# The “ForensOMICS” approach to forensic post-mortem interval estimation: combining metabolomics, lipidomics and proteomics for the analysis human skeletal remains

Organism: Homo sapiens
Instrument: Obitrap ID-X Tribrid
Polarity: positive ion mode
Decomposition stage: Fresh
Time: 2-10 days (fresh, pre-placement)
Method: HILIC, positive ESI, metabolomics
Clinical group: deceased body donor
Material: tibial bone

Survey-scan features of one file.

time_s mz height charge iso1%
183 843.5810 9.1e4 2 113
183 714.1141 8.8e4 - -
183 313.2114 8.7e4 - -
183 468.3887 8.7e4 - -
183 384.2238 8.3e4 - -
183 357.2239 8.2e4 - -
183 321.1533 8.2e4 - -
183 789.6112 8.1e4 - -
183 973.6010 8.1e4 2 123
183 343.1369 8.1e4 - -
183 381.2130 8.0e4 - -
183 124.0865 8.0e4 - -
183 304.1282 7.9e4 - -
183 901.6234 7.9e4 - -
183 667.4369 7.8e4 - -
183 496.4200 7.5e4 - -
183 423.2199 7.5e4 - -
183 760.4616 7.5e4 - -
183 359.2031 7.3e4 - -
183 594.9448 7.3e4 - -
183 408.3678 7.1e4 - -
183 668.9817 6.7e4 - -
183 946.1527 6.5e4 - -
183 409.1688 6.4e4 - -
183 346.2079 6.3e4 - -
183 227.1020 6.1e4 - -
183 880.6136 5.9e4 - -
183 330.2114 5.8e4 - -
183 965.7144 5.4e4 - -
183 757.0340 5.4e4 - -
183 755.5291 3.3e5 1 54
183 814.0724 2.9e5 - -
183 920.6859 1.8e5 - -
183 170.0918 1.5e5 - -
183 301.1497 1.4e5 - -
183 398.2394 1.3e5 - -
183 640.5344 1.2e5 - -
183 622.1033 1.1e5 - -
183 570.4566 9.7e4 - -
183 291.1407 8.9e4 - -
183 701.5581 8.1e4 - -
183 833.6372 7.2e4 - -
183 646.9688 6.5e4 - -
183 924.1380 6.4e4 - -
183 537.5342 6.4e4 - -
183 556.4406 6.3e4 - -
183 253.1154 5.8e4 - -
183 995.6131 5.7e4 2 193
184 217.1540 3.1e5 - -
184 340.2589 1.2e5 - -
184 449.2000 1.1e5 - -
185 394.2058 1.4e5 - -
185 170.1283 1.1e5 - -
185 449.2387 1.0e5 - -
185 395.1916 9.5e4 - -
185 383.2402 7.9e4 - -
185 251.1131 6.1e4 - -
185 258.1441 5.5e4 - -
185 253.1904 8.2e4 - -
185 245.1489 5.5e4 - -
186 136.1117 1.4e5 - -
186 112.0753 7.2e4 - -
187 325.1863 3.8e5 1 19
187 296.1597 3.2e5 - -
187 578.3368 3.1e5 1 31
187 309.1529 3.1e5 - -
187 749.3674 3.0e5 1 36
187 421.2055 2.8e5 - -
187 367.1973 2.7e5 - -
187 472.2758 2.3e5 - -
187 622.3625 2.3e5 1 37
187 266.1380 2.2e5 - -
187 127.1226 2.0e5 - -
187 666.3891 1.9e5 - -
187 328.1859 1.8e5 - -
187 493.9836 1.8e5 - -
187 355.2587 1.7e5 - -
187 355.1971 1.6e5 - -
187 529.2233 1.6e5 - -
187 530.3172 1.6e5 - -
187 771.3492 1.5e5 - -
187 192.1378 1.5e5 - -
187 173.0916 1.5e5 - -
187 199.1072 1.4e5 - -
187 553.7237 1.4e5 - -
187 523.2154 1.4e5 - -
187 268.1648 1.3e5 - -
187 140.0702 1.3e5 - -
187 710.4150 1.3e5 - -
187 310.1371 1.3e5 - -
187 256.1649 1.2e5 - -
187 727.3854 1.2e5 - -
187 281.0890 1.2e5 - -
187 991.4927 1.2e5 - -
187 444.2810 1.2e5 - -
187 865.5928 1.1e5 - -
187 397.2441 1.1e5 - -
187 272.1599 1.1e5 - -
187 132.1015 1.1e5 - -
187 754.4407 1.1e5 - -
187 185.1643 1.0e5 - -
187 423.1847 1.0e5 - -
187 312.1546 1.0e5 - -
187 438.2341 9.6e4 - -
187 269.1125 9.4e4 - -
187 287.1707 9.3e4 - -
187 284.1598 9.2e4 - -
187 326.1702 9.1e4 - -
187 149.0705 8.9e4 - -
187 458.2604 8.4e4 - -
187 800.5587 7.8e4 - -
187 773.6163 7.7e4 - -
187 229.1177 7.7e4 - -
187 184.1691 7.6e4 - -
187 210.1119 7.6e4 - -
187 313.1498 7.4e4 - -
187 345.2124 7.3e4 - -
187 339.2020 7.3e4 - -
187 371.2402 6.7e4 - -
187 524.7075 6.7e4 - -
187 614.4822 6.6e4 - -
187 296.1230 6.4e4 - -
187 322.1377 6.3e4 - -
187 413.2388 6.2e4 - -
187 409.2056 6.2e4 - -
187 180.1014 5.9e4 - -
187 367.1604 5.8e4 - -
187 197.1279 3.1e5 - -
187 171.0759 2.3e5 - -
187 484.2757 1.3e5 - -
187 273.0839 9.5e4 - -
187 312.1910 8.7e4 - -
187 387.2237 6.7e4 - -
187 663.4526 6.3e4 - -
187 358.2439 6.2e4 - -
187 251.1019 5.9e4 - -
187 354.2998 5.9e4 - -
188 157.0967 7.6e4 - -
188 401.2027 2.1e5 - -
188 284.1234 1.7e5 - -
188 110.0597 1.3e5 - -
188 202.1181 1.1e5 - -
188 408.2514 7.2e4 - -
188 637.1132 6.2e4 - -
188 373.2080 5.5e4 - -
189 181.0579 3.7e5 - -
189 115.0862 3.0e5 - -
189 224.1001 2.9e5 - -
189 184.1075 1.6e5 - -
189 185.0916 1.5e5 - -
189 419.3152 1.1e5 1 37
189 393.3111 1.0e5 - -
189 231.0970 7.3e4 - -
189 178.1221 7.1e4 - -
189 247.1758 6.4e4 - -
189 332.2284 6.3e4 - -
189 142.0495 5.7e4 - -
189 291.1057 5.5e4 - -
190 314.1703 3.1e5 - -
190 302.1340 2.8e5 - -
190 299.1706 2.7e5 - -
190 359.2285 1.7e5 - -
190 336.1523 1.7e5 - -
190 158.0807 1.4e5 - -
190 474.2900 1.3e5 - -
190 265.1288 1.3e5 - -
190 269.1238 1.2e5 - -
190 240.1337 1.1e5 - -
190 383.2286 1.0e5 - -
190 183.1123 1.0e5 - -
190 269.1593 9.6e4 - -
190 464.3727 9.2e4 - -
190 125.1070 8.8e4 - -
190 350.0930 8.4e4 - -
190 452.2773 8.2e4 - -
190 253.1541 7.8e4 - -
190 122.0961 7.1e4 - -
190 315.1654 6.2e4 - -
190 202.1070 5.8e4 - -
190 254.1492 5.6e4 - -
190 113.0706 5.5e4 - -
190 371.1925 5.3e4 - -
190 347.1922 1.4e5 - -
190 168.0651 8.3e4 - -
190 211.1436 8.0e4 - -
190 130.1335 7.5e4 - -
190 100.0754 6.8e4 - -
190 201.9752 6.7e4 - -
190 124.0754 5.6e4 - -
191 128.0702 1.7e5 - -
191 430.2645 1.3e5 1 20
191 324.1159 1.2e5 - -
191 372.2239 1.1e5 - -
191 239.1384 8.6e4 - -
191 292.2111 5.7e4 - -
192 518.3161 9.5e4 - -
192 127.0499 8.7e4 - -
192 225.1592 8.0e4 - -
192 255.2061 7.3e4 - -
192 496.3035 9.7e4 2 34
192 260.1850 8.0e4 - -
193 288.1547 1.3e5 - -
194 385.2078 2.8e5 - -
194 386.2388 1.3e5 - -
194 568.7338 9.5e4 - -
194 214.1545 6.9e4 - -
194 380.1906 6.8e4 - -
194 327.1656 6.7e4 - -
194 540.3292 6.5e4 2 68
194 554.3922 6.4e4 - -
194 297.1802 1.6e5 - -
194 128.1430 1.3e5 - -
194 432.1526 7.3e4 - -
195 341.1806 2.4e5 - -
195 219.1738 1.0e5 - -
195 328.1496 7.6e4 - -
195 187.1073 6.1e4 - -
195 153.0655 2.7e5 - -
195 154.0495 1.2e5 - -
196 363.1624 1.7e5 - -
196 564.2653 1.1e5 - -
196 350.1683 1.0e5 - -
196 295.1757 8.2e4 - -
196 229.1542 4.1e5 1 13
196 211.1072 4.1e5 - -
196 792.0597 3.8e5 2 59
196 726.5225 3.7e5 - -
196 252.0739 2.4e5 1 20
196 245.1490 2.1e5 - -
196 140.0702 1.9e5 - -
196 563.4018 1.9e5 - -
196 407.1895 1.8e5 1 18
196 196.1076 1.6e5 - -
196 814.5743 1.6e5 - -
196 475.2181 1.5e5 - -
196 272.1711 1.4e5 - -
196 836.5868 1.3e5 - -
196 583.4091 1.2e5 - -
196 682.9973 1.1e5 - -
196 578.4126 1.1e5 - -
196 880.6129 1.1e5 - -
196 660.9847 1.1e5 - -
196 179.1302 9.9e4 - -
196 902.1248 9.9e4 - -
196 242.1745 9.8e4 - -
196 463.2273 9.3e4 - -
196 112.0754 8.9e4 - -
196 414.1746 8.8e4 - -
196 394.3521 8.7e4 - -
196 267.1310 8.6e4 - -
196 129.0655 8.4e4 - -
196 584.3554 8.2e4 - -
196 286.1866 7.8e4 - -
196 414.1980 7.2e4 - -
196 452.3940 7.0e4 - -
196 665.7952 6.9e4 - -
196 627.4346 6.4e4 - -
196 113.0342 6.3e4 - -
196 569.0682 5.8e4 - -
196 815.0756 5.8e4 - -
196 606.3682 5.7e4 - -
196 392.1924 5.7e4 - -
196 384.2955 5.7e4 - -
196 406.2059 5.7e4 - -
196 358.1483 5.6e4 - -
196 844.5848 5.6e4 - -
196 680.8043 5.6e4 - -
197 314.1803 3.3e5 1 20
197 338.1316 2.2e5 - -
197 316.1496 1.8e5 - -
197 342.2119 1.5e5 - -
197 744.5817 9.6e4 - -
197 524.3730 8.6e4 - -
197 498.2551 7.0e4 - -
197 520.2371 6.8e4 - -
197 800.5590 5.6e4 - -
198 319.1356 2.7e5 1 11
198 436.1797 1.1e5 - -
198 366.1657 5.9e4 - -
198 613.3542 5.4e4 - -
198 286.1753 5.3e4 - -
198 224.1001 1.2e5 - -
198 308.1575 1.0e5 - -
199 157.0968 1.3e5 - -
199 173.4609 1.3e5 - -
199 248.0999 7.6e4 - -
199 131.0811 6.9e4 - -
199 306.1440 6.6e4 - -
199 562.3423 6.4e4 - -
199 351.1637 5.9e4 - -
199 519.0412 5.4e4 - -
199 328.1260 5.7e4 - -
199 121.9658 5.4e4 - -
200 800.0571 1.5e5 - -
200 180.1380 7.5e4 - -
200 282.1440 7.2e4 - -
200 198.1231 6.6e4 - -
200 357.2242 6.0e4 - -
200 813.5711 3.1e5 - -
200 321.1527 1.2e5 - -
200 245.1853 9.7e4 - -
200 700.5551 9.3e4 - -
200 190.0970 8.0e4 - -
200 607.7626 7.5e4 - -
200 538.3440 6.5e4 - -
200 614.4824 6.3e4 - -
200 226.1180 6.1e4 - -
200 298.0890 5.5e4 - -
200 668.9817 5.5e4 - -
201 253.1275 3.2e5 1 12
201 156.1128 1.7e5 - -
201 185.0916 1.2e5 - -
201 276.1070 7.9e4 - -
202 298.1853 2.7e5 - -
202 240.2315 1.4e5 - -
202 142.1223 1.4e5 - -
202 270.1538 5.8e4 - -
203 151.0610 3.7e5 - -
203 128.0702 6.7e4 - -
203 419.1899 6.2e4 - -
203 397.2077 1.4e5 1 24
203 455.2607 1.0e5 - -
204 384.2239 8.1e4 - -
204 268.0896 5.5e4 - -
205 209.1013 1.5e5 - -
205 102.1274 8.2e4 - -
205 549.9164 3.9e5 - -
205 228.1336 2.3e5 1 19
205 799.5555 2.1e5 - -
205 184.0963 1.6e5 - -
205 646.4676 1.6e5 - -
205 554.0579 1.5e5 - -
205 115.0862 1.5e5 - -
205 250.1156 1.5e5 - -
205 491.8750 1.5e5 - -
205 254.1591 1.5e5 - -
205 622.1034 1.4e5 - -
205 778.5453 1.2e5 - -
205 137.1069 1.1e5 - -
205 506.3918 1.0e5 - -
205 458.2604 8.9e4 - -
205 572.9325 8.6e4 - -
205 665.7949 7.9e4 - -
205 568.4769 7.7e4 - -
205 406.2057 7.5e4 - -
205 924.1379 7.4e4 - -
205 666.4206 6.7e4 - -
205 877.6631 6.5e4 - -
205 609.3853 6.3e4 - -
205 641.7765 6.1e4 - -
205 666.4672 5.9e4 - -
205 543.3389 5.8e4 - -
205 688.4335 5.7e4 - -
205 286.1866 5.6e4 - -
205 612.4251 5.6e4 - -
205 555.8541 5.4e4 - -
206 373.2080 7.5e4 - -
206 231.1696 6.7e4 - -
206 264.1257 7.7e4 - -
207 328.1495 1.1e5 - -
207 144.1015 5.9e4 - -
207 255.1333 7.2e4 - -
207 184.1075 6.8e4 - -
207 235.2374 5.8e4 - -
208 294.1417 1.5e5 - -
208 167.0810 7.2e4 - -
209 210.0844 2.9e5 - -
209 272.1598 2.1e5 - -
209 213.1228 1.9e5 1 13
209 131.0811 1.1e5 - -
209 655.8790 9.7e4 - -
209 524.4509 9.7e4 - -
209 393.2096 8.6e4 - -
209 554.8313 7.7e4 - -
209 245.1489 7.4e4 - -
209 946.1511 5.8e4 - -
209 437.2352 5.5e4 - -
209 555.3125 5.5e4 - -
209 102.0546 2.9e5 - -
209 229.0984 1.3e5 - -
209 453.3430 1.1e5 1 32
209 121.0392 9.8e4 - -
209 287.1594 6.9e4 - -
209 251.0803 6.7e4 - -
209 486.2342 5.6e4 - -
210 324.1158 2.3e5 1 23
210 282.1441 1.9e5 1 13
210 287.0995 1.8e5 - -
210 130.1223 1.1e5 - -
210 114.0546 7.4e4 - -
210 208.1327 6.2e4 - -
210 142.0970 6.0e4 - -
210 401.2617 5.6e4 - -
210 302.1339 3.3e5 1 16
210 283.2121 2.6e5 1 19
210 227.1020 1.9e5 - -
210 321.1527 1.2e5 - -
210 636.7789 8.0e4 - -
210 528.3130 7.4e4 - -
210 511.3262 6.6e4 - -
